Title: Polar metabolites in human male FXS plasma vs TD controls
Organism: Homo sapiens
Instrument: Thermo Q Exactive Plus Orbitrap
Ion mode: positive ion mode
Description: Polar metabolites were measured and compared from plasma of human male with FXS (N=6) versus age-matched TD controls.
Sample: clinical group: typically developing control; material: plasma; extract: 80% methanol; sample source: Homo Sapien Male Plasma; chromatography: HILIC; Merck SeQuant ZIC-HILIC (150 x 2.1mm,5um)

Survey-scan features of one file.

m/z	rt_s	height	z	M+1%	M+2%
195.134	742	5.2e4	-	-	-
160.076	743	1.3e5	-	-	-
966.383	743	7.3e4	-	-	-
231.069	743	5.8e4	-	-	-
119.060	743	5.0e4	-	-	-
250.051	746	2.3e5	-	-	-
209.074	746	7.7e4	-	-	-
176.139	746	6.3e4	-	-	-
112.112	746	6.2e4	-	-	-
140.070	746	6.0e4	-	-	-
156.990	746	4.9e4	-	-	-
131.085	748	3.0e5	-	-	-
231.181	748	7.5e4	-	-	-
140.082	748	5.2e4	-	-	-
147.119	749	1.5e5	-	-	-
130.091	749	1.0e5	-	-	-
239.160	749	7.1e4	-	-	-
118.091	749	6.9e4	-	-	-
169.094	751	3.4e5	-	-	-
358.200	751	2.0e5	-	-	-
298.197	751	1.7e5	-	-	-
210.108	751	1.6e5	-	-	-
337.169	751	1.1e5	-	-	-
413.164	751	9.5e4	-	-	-
255.155	751	7.7e4	-	-	-
267.112	751	6.5e4	-	-	-
225.090	751	5.3e4	-	-	-
268.186	752	4.2e5	1	13	-
153.133	752	2.6e5	-	-	-
136.106	752	1.9e5	-	-	-
315.187	752	1.6e5	-	-	-
148.110	752	1.4e5	-	-	-
124.041	752	1.2e5	-	-	-
331.165	752	1.1e5	-	-	-
316.190	752	1.0e5	-	-	-
89.098	752	9.8e4	-	-	-
119.085	752	9.4e4	-	-	-
481.016	752	7.9e4	-	-	-
82.066	752	7.8e4	-	-	-
359.163	752	7.6e4	-	-	-
246.181	752	7.5e4	-	-	-
188.139	752	7.2e4	-	-	-
174.123	752	5.9e4	-	-	-
191.076	754	4.6e5	-	-	-
234.077	754	4.5e5	-	-	-
280.186	754	3.6e5	-	-	-
112.076	754	1.7e5	-	-	-
363.046	754	1.5e5	-	-	-
101.108	754	1.4e5	-	-	-
173.128	754	1.1e5	-	-	-
154.086	754	9.7e4	-	-	-
225.144	754	6.4e4	-	-	-
83.050	754	4.5e4	-	-	-
147.107	755	1.2e5	-	-	-
826.818	755	5.8e4	-	-	-
103.123	755	5.2e4	-	-	-
142.122	755	4.4e4	-	-	-
312.212	756	2.2e5	-	-	-
226.086	756	1.8e5	-	-	-
959.493	756	1.1e5	-	-	-
250.176	756	9.2e4	-	-	-
137.071	758	4.8e5	-	-	-
247.106	758	7.8e4	-	-	-
164.092	758	6.1e4	-	-	-
128.071	759	4.3e5	-	-	-
979.605	759	1.2e5	-	-	-
142.086	759	6.8e4	-	-	-
118.091	759	6.5e4	-	-	-
165.113	759	6.0e4	-	-	-
225.052	759	5.9e4	-	-	-
107.061	761	5.8e4	-	-	-
222.112	761	5.5e4	-	-	-
140.070	762	7.7e4	-	-	-
111.044	762	7.4e4	-	-	-
126.103	764	3.1e5	-	-	-
179.154	765	1.1e5	-	-	-
206.024	765	6.1e4	-	-	-
194.129	765	6.0e4	-	-	-
192.102	765	5.4e4	-	-	-
105.106	771	8.2e4	-	-	-
203.006	771	5.2e4	-	-	-
118.090	772	7.3e4	-	-	-
915.733	772	7.1e4	-	-	-
163.144	772	4.7e4	-	-	-
154.097	774	4.4e4	-	-	-
959.326	775	1.2e5	-	-	-
908.731	775	7.8e4	-	-	-
126.091	775	5.5e4	-	-	-
124.044	775	5.1e4	-	-	-
979.719	777	1.2e5	-	-	-
91.055	777	1.0e5	-	-	-
159.076	777	6.8e4	-	-	-
199.108	777	6.1e4	-	-	-
120.081	777	5.8e4	-	-	-
158.117	777	4.3e4	-	-	-
138.066	778	6.8e4	-	-	-
165.113	778	4.2e4	-	-	-
959.270	780	6.9e4	-	-	-
165.102	780	6.4e4	-	-	-
189.160	780	6.0e4	-	-	-
239.149	780	5.2e4	-	-	-
180.087	780	4.8e4	-	-	-
253.096	780	4.5e4	-	-	-
959.436	781	1.4e5	-	-	-
386.206	781	9.8e4	-	-	-
238.114	781	6.4e4	-	-	-
179.090	781	6.4e4	-	-	-
120.091	781	5.2e4	-	-	-
176.116	782	4.5e5	-	-	-
158.092	782	4.0e5	-	-	-
124.041	782	1.3e5	-	-	-
966.605	782	1.2e5	-	-	-
254.092	782	7.1e4	-	-	-
212.139	782	6.6e4	-	-	-
164.092	782	5.2e4	-	-	-
208.165	782	4.7e4	-	-	-
127.087	784	5.0e5	-	-	-
219.109	784	3.0e5	-	-	-
197.101	784	2.9e5	-	-	-
219.082	784	1.4e5	-	-	-
119.085	784	1.1e5	-	-	-
114.078	784	4.2e4	-	-	-
292.186	785	1.5e5	-	-	-
157.108	785	8.3e4	-	-	-
131.129	785	7.7e4	-	-	-
118.091	785	7.4e4	-	-	-
180.135	785	7.0e4	-	-	-
112.112	785	6.8e4	-	-	-
250.093	785	5.9e4	-	-	-
391.052	785	5.8e4	-	-	-
105.045	787	4.9e4	-	-	-
915.733	788	9.7e4	-	-	-
138.091	790	6.8e4	-	-	-
134.117	790	5.9e4	-	-	-
169.133	790	5.9e4	-	-	-
198.123	790	5.6e4	-	-	-
331.044	790	5.2e4	-	-	-
96.958	791	6.1e4	-	-	-
139.106	791	6.0e4	-	-	-
180.102	791	4.4e4	-	-	-
966.440	793	8.1e4	-	-	-
144.102	793	5.2e4	-	-	-
388.341	794	6.4e4	-	-	-
172.112	794	3.9e4	-	-	-
229.166	795	9.3e4	-	-	-
177.102	795	5.6e4	-	-	-
231.181	795	4.9e4	-	-	-
180.087	795	4.6e4	-	-	-
126.103	797	3.0e5	-	-	-
118.082	797	6.6e4	-	-	-
127.039	797	6.3e4	-	-	-
161.165	797	5.9e4	-	-	-
168.065	797	5.2e4	-	-	-
142.105	797	5.2e4	-	-	-
966.717	798	6.5e4	-	-	-
124.044	798	5.6e4	-	-	-
225.144	798	5.0e4	-	-	-
83.050	798	4.5e4	-	-	-
192.138	798	3.6e4	-	-	-
222.116	800	7.7e4	-	-	-
257.967	800	4.5e4	-	-	-
358.218	800	4.3e4	-	-	-
122.006	801	5.3e4	-	-	-
126.066	803	4.5e4	-	-	-
172.169	804	4.5e4	-	-	-
148.108	804	4.2e4	-	-	-
657.235	806	5.1e4	-	-	-
140.070	807	7.5e4	-	-	-
138.091	807	5.2e4	-	-	-
128.090	807	4.5e4	-	-	-
120.081	807	4.2e4	-	-	-
97.040	809	5.2e4	-	-	-
278.247	809	3.5e4	-	-	-
316.190	810	6.5e4	-	-	-
206.025	810	5.1e4	-	-	-
220.133	810	4.9e4	-	-	-
172.108	810	3.8e4	-	-	-
143.118	811	4.0e4	-	-	-
133.079	813	5.4e4	-	-	-
156.138	813	5.2e4	-	-	-
105.074	813	4.5e4	-	-	-
103.123	813	3.9e4	-	-	-
128.107	813	3.8e4	-	-	-
215.157	814	5.4e4	-	-	-
169.133	814	5.1e4	-	-	-
100.051	814	5.1e4	-	-	-
121.076	814	3.7e4	-	-	-
203.006	816	8.0e4	-	-	-
75.056	816	5.4e4	-	-	-
163.144	816	4.0e4	-	-	-
212.139	817	4.6e4	-	-	-
180.044	817	4.3e4	-	-	-
126.103	819	3.2e5	-	-	-
230.140	819	5.5e4	-	-	-
170.081	819	4.3e4	-	-	-
74.099	820	4.9e4	-	-	-
257.967	820	4.7e4	-	-	-
136.097	820	4.6e4	-	-	-
487.890	820	4.4e4	-	-	-
959.604	822	8.3e4	-	-	-
182.023	822	6.4e4	-	-	-
118.090	822	5.9e4	-	-	-
204.087	822	4.6e4	-	-	-
185.128	822	3.8e4	-	-	-
218.984	823	8.2e4	-	-	-
148.108	823	4.1e4	-	-	-
119.086	824	9.0e4	-	-	-
127.050	824	5.4e4	-	-	-
74.099	824	4.4e4	-	-	-
180.102	824	3.9e4	-	-	-
126.103	826	3.1e5	-	-	-
915.680	826	1.3e5	-	-	-
140.070	827	6.2e4	-	-	-
120.066	827	5.1e4	-	-	-
118.083	827	4.8e4	-	-	-
142.134	827	4.3e4	-	-	-
274.092	827	4.0e4	-	-	-
231.181	827	3.9e4	-	-	-
173.128	829	6.0e4	-	-	-
165.113	829	5.4e4	-	-	-
156.991	829	5.3e4	-	-	-
112.112	829	4.9e4	-	-	-
119.085	832	9.4e4	-	-	-
233.967	832	5.0e4	-	-	-
188.139	832	4.8e4	-	-	-
114.078	832	4.7e4	-	-	-
959.270	833	8.7e4	-	-	-
89.060	833	4.8e4	-	-	-
175.144	835	1.7e5	-	-	-
966.495	835	1.0e5	-	-	-
107.061	835	5.6e4	-	-	-
88.079	836	8.0e4	-	-	-
96.064	836	5.2e4	-	-	-
915.679	839	6.5e4	-	-	-
334.960	839	5.2e4	-	-	-
204.086	839	4.9e4	-	-	-
101.116	839	4.4e4	-	-	-
103.123	839	4.1e4	-	-	-
225.144	839	3.8e4	-	-	-
140.082	840	5.9e4	-	-	-
97.040	840	5.8e4	-	-	-
132.089	840	4.5e4	-	-	-
118.090	842	7.9e4	-	-	-
112.112	842	7.0e4	-	-	-
317.934	842	5.0e4	-	-	-
120.091	842	4.6e4	-	-	-
167.118	842	4.3e4	-	-	-
105.106	843	7.5e4	-	-	-
248.196	843	4.3e4	-	-	-
123.060	843	3.9e4	-	-	-
119.085	845	1.0e5	-	-	-
167.154	845	6.3e4	-	-	-
165.102	845	5.3e4	-	-	-
166.064	845	5.3e4	-	-	-
310.114	845	4.2e4	-	-	-
959.657	846	7.8e4	-	-	-
168.113	846	5.5e4	-	-	-
959.381	848	1.2e5	-	-	-
966.605	848	1.2e5	-	-	-
759.882	848	1.2e5	-	-	-
239.160	848	6.2e4	-	-	-
966.439	849	1.0e5	-	-	-
959.491	851	1.1e5	-	-	-
966.382	851	9.8e4	-	-	-
122.096	851	4.7e4	-	-	-
128.090	851	4.2e4	-	-	-
239.106	852	8.5e4	-	-	-
959.325	853	2.1e5	-	-	-
124.041	853	1.4e5	-	-	-
909.045	853	1.2e5	-	-	-
79.042	855	5.9e4	-	-	-
966.274	856	7.5e4	-	-	-
274.092	856	5.4e4	-	-	-
182.023	856	4.7e4	-	-	-
220.133	856	4.6e4	-	-	-
966.663	858	1.6e5	-	-	-
657.234	858	7.1e4	-	-	-
126.102	859	2.8e5	-	-	-
124.041	859	1.3e5	-	-	-
88.079	859	8.2e4	-	-	-
139.106	859	6.7e4	-	-	-
225.144	859	4.8e4	-	-	-
959.437	861	1.2e5	-	-	-
119.085	861	1.1e5	-	-	-
250.176	861	5.6e4	-	-	-
188.092	861	5.0e4	-	-	-
167.118	861	3.7e4	-	-	-
89.073	862	6.2e4	-	-	-
112.112	864	5.5e4	-	-	-
966.495	865	1.4e5	-	-	-
966.328	865	1.0e5	-	-	-
140.082	865	5.2e4	-	-	-
172.133	865	4.4e4	-	-	-
124.044	866	5.3e4	-	-	-
122.006	866	5.0e4	-	-	-
166.064	866	4.7e4	-	-	-
156.990	866	4.0e4	-	-	-
119.086	868	1.1e5	-	-	-
118.091	868	7.3e4	-	-	-
144.102	868	5.8e4	-	-	-
123.092	868	5.1e4	-	-	-
908.835	869	1.2e5	-	-	-
909.097	869	8.4e4	-	-	-
182.081	869	4.2e4	-	-	-
237.163	869	4.1e4	-	-	-
966.383	871	8.3e4	-	-	-
74.099	871	6.0e4	-	-	-
657.234	871	4.4e4	-	-	-
908.887	874	1.0e5	-	-	-
123.051	874	4.2e4	-	-	-
195.134	874	4.1e4	-	-	-
959.492	875	1.3e5	-	-	-
89.060	875	5.0e4	-	-	-
959.267	877	1.4e5	-	-	-
204.086	878	5.4e4	-	-	-
374.902	878	4.7e4	-	-	-
869.947	881	6.2e4	-	-	-
136.076	881	4.3e4	-	-	-
908.940	882	7.2e4	-	-	-
91.095	882	4.8e4	-	-	-
96.064	882	4.1e4	-	-	-
966.551	884	2.2e5	-	-	-
127.039	884	6.1e4	-	-	-
126.103	885	2.9e5	-	-	-
118.090	885	5.9e4	-	-	-
222.116	885	5.4e4	-	-	-
915.522	887	1.0e5	-	-	-
965.491	887	8.7e4	-	-	-
138.091	887	5.7e4	-	-	-
239.149	887	5.4e4	-	-	-
346.981	887	5.2e4	-	-	-
123.060	887	4.3e4	-	-	-
915.734	888	1.3e5	-	-	-
915.784	888	7.0e4	-	-	-
199.107	888	4.4e4	-	-	-
144.102	890	4.1e4	-	-	-
966.494	891	1.4e5	-	-	-
173.128	891	4.9e4	-	-	-
119.086	893	1.2e5	-	-	-
206.067	893	4.6e4	-	-	-
215.157	893	4.5e4	-	-	-
172.133	893	4.0e4	-	-	-
79.042	894	4.9e4	-	-	-
132.089	895	5.1e4	-	-	-
780.993	895	5.1e4	-	-	-
124.044	897	6.6e4	-	-	-
863.548	897	6.3e4	-	-	-
239.106	897	6.2e4	-	-	-
142.948	897	5.6e4	-	-	-
180.087	897	4.8e4	-	-	-
908.993	898	1.4e5	-	-	-
908.784	898	9.2e4	-	-	-
136.076	898	4.8e4	-	-	-
915.523	900	6.7e4	-	-	-
129.139	901	5.1e4	-	-	-
237.163	901	4.7e4	-	-	-
170.081	901	4.1e4	-	-	-
959.383	903	1.4e5	-	-	-
869.945	903	6.7e4	-	-	-
128.107	903	4.2e4	-	-	-
123.051	904	4.4e4	-	-	-
126.103	906	2.7e5	-	-	-
959.269	906	1.6e5	-	-	-
966.551	906	1.1e5	-	-	-
119.085	906	1.1e5	-	-	-
105.106	906	7.0e4	-	-	-
142.105	906	5.4e4	-	-	-
193.122	906	4.4e4	-	-	-
87.056	906	4.0e4	-	-	-
869.897	907	8.4e4	-	-	-
88.079	907	8.2e4	-	-	-
89.060	908	6.2e4	-	-	-
966.385	910	8.7e4	-	-	-
959.547	910	8.1e4	-	-	-
915.733	910	7.6e4	-	-	-
759.910	910	6.7e4	-	-	-
908.889	911	1.2e5	-	-	-
959.661	911	1.0e5	-	-	-
966.329	911	6.1e4	-	-	-
120.081	911	4.8e4	-	-	-
126.103	914	2.9e5	-	-	-
112.112	914	6.1e4	-	-	-
863.694	914	5.8e4	-	-	-
230.150	914	4.9e4	-	-	-
173.092	914	4.3e4	-	-	-
324.216	914	4.3e4	-	-	-
915.680	916	1.1e5	-	-	-
97.040	916	6.2e4	-	-	-
114.078	916	5.7e4	-	-	-
151.061	916	3.8e4	-	-	-
959.492	917	1.4e5	-	-	-
959.214	919	1.1e5	-	-	-
127.039	919	6.4e4	-	-	-
168.113	919	4.9e4	-	-	-
863.496	921	6.0e4	-	-	-
123.060	921	4.9e4	-	-	-
119.086	923	1.2e5	-	-	-
959.436	923	9.3e4	-	-	-
83.050	923	3.8e4	-	-	-
966.440	924	1.6e5	-	-	-
